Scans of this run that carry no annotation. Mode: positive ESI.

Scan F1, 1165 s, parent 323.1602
59.896 25
82.912 2
83.921 15
127.912 100
141.838 2
143.103 9
150.827 2
152.958 3
170.854 3
195.100 3
218.970 4
220.041 2
245.182 3
276.945 2

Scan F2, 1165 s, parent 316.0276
68.917 9
69.915 9
80.961 36
83.047 9
95.014 10
99.025 13
115.989 28
116.913 15
123.061 100
140.144 9
144.157 8
146.856 8
151.055 8
154.972 9
173.018 50
181.115 8
191.149 9
197.902 21
199.061 8
203.130 14
212.849 13
214.947 8
223.882 25
229.005 38
234.745 25
241.994 38
248.945 12
249.798 9
252.292 10
264.264 8
266.858 8
270.017 27
274.216 21
279.980 9
280.983 7
299.000 18

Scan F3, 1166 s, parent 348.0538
121.109 3
136.045 8
142.079 3
186.988 5
201.194 2
203.076 2
225.900 2
228.846 2
230.891 10
235.159 3
245.038 7
246.866 20
248.836 39
250.080 3
260.936 5
263.012 6
265.060 6
266.938 3
269.878 4
270.833 2
284.029 2
289.954 4
316.059 89
334.006 100
335.126 6
337.695 2

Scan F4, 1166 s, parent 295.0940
57.908 7
58.887 5
59.990 22
60.922 6
93.114 10
94.099 8
109.002 8
109.986 9
136.898 6
152.179 5
153.139 22
154.937 4
158.044 4
169.090 9
174.984 17
176.054 9
176.883 39
177.969 41
181.045 9
186.913 7
189.221 5
189.855 11
190.975 67
191.938 100
204.892 5
206.978 10
208.020 16
216.955 15
218.008 4
218.983 17
235.170 6
249.130 6
250.090 6
251.129 82
262.041 4
295.095 22

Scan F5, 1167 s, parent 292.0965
58.015 4
60.038 15
93.062 10
109.108 12
136.144 2
152.089 18
156.964 14
168.146 6
172.088 4
174.953 42
180.090 6
188.949 100
205.031 10
216.046 13
233.014 3
248.022 54
259.015 4

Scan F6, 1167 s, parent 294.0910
57.977 4
59.911 20
92.999 8
109.042 11
111.104 3
136.091 2
152.076 19
153.042 2
154.041 2
157.021 2
158.967 3
168.132 6
174.094 5
175.038 6
176.000 6
176.977 50
180.065 6
189.004 10
190.044 9
190.975 100
207.043 10
217.036 2
218.065 13
234.986 3
248.089 4
249.133 3
250.115 59
261.026 4

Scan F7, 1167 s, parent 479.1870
84.049 2
126.088 18
127.083 3
137.951 100
143.945 22
167.896 42
186.075 31
203.985 26
292.136 2

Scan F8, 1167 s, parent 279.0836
58.910 2
60.957 12
84.903 5
94.955 43
95.997 54
102.857 2
110.927 4
112.002 6
121.001 3
138.937 6
139.941 12
146.969 6
148.977 26
154.167 12
155.083 51
158.850 11
166.029 4
176.836 11
186.896 9
190.969 6
191.914 3
198.197 11
199.046 100
204.780 15
214.770 5
218.879 5
232.788 9

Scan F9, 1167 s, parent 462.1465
72.956 6
74.960 2
84.969 6
91.037 8
96.911 3
99.004 2
126.951 6
140.966 2
145.060 8
148.918 15
158.985 4
166.925 12
176.987 4
222.940 4
225.014 8
306.727 3
325.057 8
333.726 2
340.941 37
343.066 4
358.876 100
359.912 3
429.084 3

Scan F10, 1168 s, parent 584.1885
189.104 8
189.920 3
216.072 2
216.946 3
248.037 41
249.050 43
292.036 100
293.075 89
293.711 3

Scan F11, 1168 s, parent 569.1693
154.117 5
188.948 6
234.037 100
248.082 25
278.062 8
292.093 63
296.371 3
347.009 3

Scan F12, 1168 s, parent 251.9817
60.043 4
72.890 6
82.019 4
84.956 4
87.005 6
92.983 6
95.029 9
104.118 34
105.127 8
128.857 6
136.014 100
149.806 8
150.975 7
152.867 7
161.995 11
163.832 11
173.903 4
174.996 9
177.988 5
179.920 48
194.826 4
197.941 55
205.970 15
208.155 10
210.073 4
211.801 15
215.867 9
218.029 5
220.019 5
223.985 43
227.907 4
230.269 4
235.002 8
237.975 13
241.919 16
243.180 5

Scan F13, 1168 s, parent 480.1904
96.949 5
98.860 3
125.953 24
126.933 30
128.025 3
138.048 100
138.984 75
140.993 4
143.966 48
144.995 5
167.935 70
168.986 42
186.073 27
187.053 34
203.999 38
205.057 26
234.080 4
239.997 3
248.002 16
249.205 5
249.964 3
253.986 3
264.157 3
273.094 3
292.156 6
304.152 4
307.044 3
312.970 6
333.669 3
336.927 4
347.217 4
350.433 3
353.816 5
412.128 3
445.083 3
447.981 4

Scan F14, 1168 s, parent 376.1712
69.888 7
71.944 17
84.037 12
85.946 10
101.983 19
130.138 15
132.988 14
138.030 8
141.038 4
147.950 46
149.970 3
153.151 5
155.049 3
155.971 10
168.906 3
181.051 24
183.050 95
197.166 4
201.033 100
209.023 10
211.021 7
217.165 3
227.042 4
244.864 62
247.158 4
254.079 4
262.798 40
276.732 4
286.210 3
288.979 9
294.228 4
296.311 5
304.283 3
329.978 20
341.082 3
347.870 29

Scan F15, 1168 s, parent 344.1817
69.908 30
71.983 4
86.015 22
99.914 6
104.942 2
115.969 88
116.983 3
141.015 10
142.050 3
148.940 3
155.072 6
156.031 14
166.128 3
183.179 26
184.081 8
185.019 2
201.102 100
212.112 3
213.039 5
223.955 2
229.091 7
231.075 24
237.230 5
248.978 2
249.892 2
278.060 3
280.312 2
280.921 2
298.003 8
299.290 3
327.051 21

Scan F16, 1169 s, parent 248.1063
57.913 3
58.955 4
59.959 17
86.004 2
92.948 5
108.948 15
111.048 3
124.935 4
152.075 16
152.986 2
156.916 5
168.001 6
169.960 2
172.075 4
175.032 52
180.046 7
188.063 3
188.987 100
215.989 19

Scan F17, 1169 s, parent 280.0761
94.928 92
96.028 9
96.991 7
110.972 7
121.078 4
139.082 22
147.035 2
149.070 2
153.962 50
154.909 5
156.037 4
164.983 2
180.092 2
193.079 4
198.065 100
199.990 18
206.029 2
220.087 3
220.984 3
234.019 5
235.945 5

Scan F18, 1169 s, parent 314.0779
82.913 2
90.920 35
92.055 21
116.125 4
118.070 2
127.035 2
137.030 9
148.975 28
149.918 17
152.917 2
156.924 2
177.150 2
185.210 2
189.919 2
210.906 2
213.020 2
222.924 3
224.041 6
224.912 3
225.952 5
226.929 55
240.020 100
242.918 2
255.032 11
268.157 4
270.156 4
282.343 7
296.061 2

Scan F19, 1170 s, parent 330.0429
71.047 5
86.910 20
88.991 8
91.056 100
94.993 15
99.113 6
115.973 34
125.127 6
127.020 5
141.957 5
148.956 63
156.040 12
159.057 5
164.938 5
167.053 8
168.873 14
182.051 9
183.071 7
187.169 32
189.874 5
206.067 6
209.054 9
222.111 12
222.999 70
224.958 85
225.882 8
229.092 10
239.879 7
242.899 9
244.904 14
249.743 6
262.960 5
267.104 6
284.015 5
298.007 8
312.976 4

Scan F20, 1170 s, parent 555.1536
154.077 17
233.971 100
239.063 2
247.999 8
278.050 56
408.059 4

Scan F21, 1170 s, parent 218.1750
57.947 3
81.016 4
85.012 3
95.067 4
106.967 2
117.972 10
123.100 7
127.010 2
136.964 4
142.069 100
150.865 2
154.915 4
157.985 3
171.973 3
185.984 4

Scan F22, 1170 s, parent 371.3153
69.961 4
70.963 15
72.934 9
82.995 8
91.070 10
101.020 60
111.030 76
120.114 4
120.895 6
128.930 100
131.045 5
147.034 39
150.905 8
154.140 10
155.012 12
161.153 5
163.000 5
166.029 6
167.954 8
171.071 7
174.924 5
178.003 11
180.851 4
187.943 5
198.065 13
223.999 9
249.245 6
259.096 6
263.868 5
268.900 12
274.995 8
276.109 18
284.969 22
292.040 6
307.149 5
308.029 4

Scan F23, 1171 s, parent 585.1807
80.896 2
189.170 3
189.905 2
191.043 2
234.118 5
244.938 4
248.120 40
249.096 12
250.051 34
292.029 100
293.007 22
294.004 80
333.022 2
334.125 3
385.382 3
465.326 2

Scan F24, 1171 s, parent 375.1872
83.921 39
84.968 9
85.942 70
87.979 11
115.939 7
130.014 7
132.095 18
132.995 14
133.848 13
141.028 14
147.932 11
155.093 15
156.805 12
166.028 15
181.095 31
181.948 23
183.128 17
184.988 11
187.023 9
196.141 57
198.149 9
199.008 19
200.113 100
201.132 21
209.069 17
209.943 9
214.140 27
216.059 24
217.218 10
225.975 14
242.973 24
243.964 9
276.897 8
297.080 7
321.064 7
357.119 14

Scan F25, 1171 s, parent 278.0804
59.998 34
95.072 96
111.073 8
121.020 3
138.948 16
154.143 61
165.007 6
190.926 4
198.074 100
234.087 2

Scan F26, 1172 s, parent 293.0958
58.068 4
59.072 4
60.030 17
61.010 7
93.057 7
94.017 7
109.024 12
110.003 9
152.058 8
153.000 23
157.082 4
158.011 6
168.111 3
169.123 8
172.029 3
173.048 6
174.973 40
176.034 45
180.079 3
181.032 10
188.987 57
189.998 100
205.019 6
205.984 10
216.018 5
217.004 18
233.017 2
234.023 4
248.116 9
249.075 80
259.960 6
275.017 4

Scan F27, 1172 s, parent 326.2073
69.904 46
86.024 12
98.016 2
116.072 12
126.040 3
179.041 2
183.115 17
211.190 7
213.047 100

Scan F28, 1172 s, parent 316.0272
85.993 100
112.076 15
116.054 14
123.136 29
128.165 13
136.880 11
150.881 12
156.012 11
157.161 13
161.176 18
163.096 24
167.137 14
169.116 11
171.038 28
172.217 23
173.070 25
184.002 20
189.052 13
198.033 28
199.162 22
203.025 17
208.112 26
217.023 16
219.088 16
221.193 36
224.183 61
231.289 12
234.796 34
241.104 10
242.090 83
246.813 14
267.740 16
270.105 62
271.282 11
272.005 11
280.980 24

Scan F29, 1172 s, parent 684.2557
84.933 55
91.030 7
96.887 8
108.912 7
120.075 2
127.044 25
132.942 3
138.116 3
144.918 100
163.035 17
173.017 3
180.961 4
203.946 16
234.072 2
245.913 3
278.254 4
299.100 2
303.147 2
319.928 5
332.138 2
336.086 7
355.918 4
414.820 4
477.447 3

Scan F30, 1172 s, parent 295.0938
58.942 3
59.984 23
60.966 10
80.086 4
92.929 5
93.986 8
109.123 10
110.024 10
151.986 6
153.112 26
154.138 6
158.071 6
158.926 4
168.022 4
168.959 9
175.013 11
175.942 7
176.931 47
178.029 43
179.018 5
180.166 5
181.059 11
188.906 6
190.049 14
191.037 49
192.016 100
206.958 15
208.036 12
216.976 6
218.047 4
218.961 15
249.118 10
249.906 8
251.013 74
262.036 4
277.103 5

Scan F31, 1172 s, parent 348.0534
136.084 4
200.943 2
230.745 6
244.946 5
246.945 20
248.825 39
260.989 4
264.709 7
267.052 5
274.887 5
290.110 3
315.997 57
330.026 2
332.932 5
333.854 100
334.902 6
335.853 5
338.825 2

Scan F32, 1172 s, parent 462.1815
73.038 10
74.890 10
84.952 11
90.935 13
96.893 2
99.020 5
106.931 4
121.141 2
127.024 8
144.934 13
148.964 19
158.951 9
166.874 13
222.964 7
224.885 10
325.000 9
341.065 47
342.977 7
358.939 100
359.873 5
361.790 4
363.025 2
383.973 3
429.010 2

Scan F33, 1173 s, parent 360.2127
69.982 35
71.900 37
84.021 22
85.019 9
86.007 100
88.012 4
103.061 4
105.039 11
115.978 19
118.057 29
119.950 16
123.074 5
129.084 21
133.068 8
134.049 15
140.829 18
147.987 23
151.983 6
162.954 29
170.090 8
181.117 50
185.072 57
197.102 61
199.018 11
200.990 5
205.085 4
209.087 31
215.175 97
225.066 11
227.025 6
231.060 28
240.990 5
245.277 5
261.095 8
313.998 4
328.172 11

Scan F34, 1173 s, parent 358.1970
69.904 46
83.924 9
86.023 21
87.058 3
101.960 11
116.012 58
120.082 4
131.945 9
139.981 3
141.087 6
148.056 5
151.897 3
155.904 6
158.129 2
166.146 3
176.992 3
181.106 12
183.173 10
197.150 25
199.084 4
209.001 5
215.045 50
217.062 5
222.081 4
225.050 5
226.017 5
227.135 11
228.952 3
236.076 3
244.970 100
245.901 3
254.213 7
254.934 7
281.983 4
325.965 11
340.281 4

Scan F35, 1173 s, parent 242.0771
82.940 3
92.939 28
99.098 4
109.105 7
109.990 7
110.968 4
114.002 16
117.897 21
119.003 10
120.908 12
123.992 6
126.109 5
135.029 6
135.927 72
139.945 5
142.113 9
144.128 9
149.930 4
150.915 10
152.930 3
153.926 7
161.033 6
163.988 5
165.120 7
168.055 7
169.142 4
178.134 15
178.930 100
183.107 7
186.104 7
195.983 71
207.144 6
210.057 8
224.018 8
225.082 6
227.051 5

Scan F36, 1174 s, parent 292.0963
57.989 4
59.991 17
85.973 2
92.982 10
109.048 12
136.063 2
152.081 20
156.943 16
168.077 7
172.117 5
174.946 42
180.025 7
188.992 100
204.967 10
216.024 14
232.940 3
248.059 56
258.960 4

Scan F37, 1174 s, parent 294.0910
57.926 5
59.966 18
93.040 7
109.037 13
110.961 3
151.993 20
152.999 2
157.063 2
158.976 2
168.063 7
174.119 5
174.959 8
176.008 5
176.967 54
180.110 7
188.966 10
190.103 9
190.963 100
206.973 12
216.977 2
217.979 13
234.985 3
248.075 5
250.106 59
261.021 5
275.974 3

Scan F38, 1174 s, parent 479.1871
97.937 2
120.008 4
125.926 17
137.976 100
143.960 16
167.946 28
185.956 32
203.990 29
292.019 2

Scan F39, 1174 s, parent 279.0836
60.891 13
84.900 6
94.965 61
95.961 54
111.033 3
111.971 4
139.009 6
140.063 13
147.038 4
148.926 37
153.993 15
154.983 58
158.837 11
166.048 7
174.986 3
176.880 6
186.867 9
190.904 4
198.107 19
199.079 100
214.927 6
218.943 3
232.905 9
234.085 3
235.143 4
246.928 3
250.738 3

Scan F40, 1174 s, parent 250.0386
123.049 2
175.902 14
177.956 100
192.058 3
193.824 3
196.040 14
204.037 18
217.978 3
221.995 44
223.017 2
235.929 5
239.858 5

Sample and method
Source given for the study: grassland soil
Mass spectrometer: Orbitrap Fusion
Study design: Water extract of grassland soil from a prairie biological station was analysed by LC-MS as a tutorial dataset.
Preparation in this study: Soil extracted with water; analysed by LC-MS on an Orbitrap Fusion.
Sample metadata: method: Orbitrap Fusion; material: soil; setting: prairie grassland; extract: water
Study: Konza Prairie soil LCMS analysis
Keywords: soil, metals, grassland
MassIVE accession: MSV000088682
